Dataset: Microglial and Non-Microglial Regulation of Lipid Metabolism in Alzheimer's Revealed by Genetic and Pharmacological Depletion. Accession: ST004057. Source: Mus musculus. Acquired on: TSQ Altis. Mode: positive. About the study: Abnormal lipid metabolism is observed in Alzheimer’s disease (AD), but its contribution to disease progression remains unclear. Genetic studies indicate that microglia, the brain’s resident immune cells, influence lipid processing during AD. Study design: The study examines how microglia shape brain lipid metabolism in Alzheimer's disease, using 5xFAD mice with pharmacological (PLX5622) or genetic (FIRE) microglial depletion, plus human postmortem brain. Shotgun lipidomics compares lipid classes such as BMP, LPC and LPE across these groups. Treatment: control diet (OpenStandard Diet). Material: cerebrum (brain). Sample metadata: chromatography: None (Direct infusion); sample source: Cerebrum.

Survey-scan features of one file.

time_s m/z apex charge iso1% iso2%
544 473.2 2.1e5 - - -
545 457.3 2.5e5 - - -
545 872.1 2.5e5 - - -
545 558.5 2.0e5 - - -
545 523.3 1.9e5 - - -
545 983.2 1.7e5 - - -
547 598.3 2.5e5 - - -
547 958.0 2.2e5 - - -
548 495.3 2.1e5 - - -
548 902.0 2.1e5 - - -
548 400.2 1.8e5 - - -
548 988.3 1.7e5 - - -
548 396.2 1.6e5 - - -
549 482.2 1.9e5 - - -
549 584.3 1.7e5 - - -
549 476.3 1.6e5 - - -
551 955.5 2.3e5 - - -
551 951.6 2.0e5 - - -
551 514.2 1.6e5 - - -
551 930.1 1.5e5 - - -
552 938.4 2.4e5 - - -
552 958.8 2.3e5 - - -
552 555.2 2.0e5 - - -
552 497.1 1.6e5 - - -
553 628.5 2.6e5 - - -
553 975.6 2.5e5 - - -
553 962.6 2.4e5 - - -
553 371.1 2.3e5 - - -
553 973.6 2.1e5 - - -
553 452.2 2.1e5 - - -
553 581.3 2.0e5 - - -
553 480.2 1.8e5 - - -
553 620.5 1.7e5 - - -
554 715.4 2.5e5 - - -
554 645.1 2.5e5 - - -
554 989.6 2.5e5 - - -
554 952.4 2.5e5 - - -
554 943.1 2.4e5 - - -
554 947.4 2.4e5 - - -
554 971.9 2.4e5 - - -
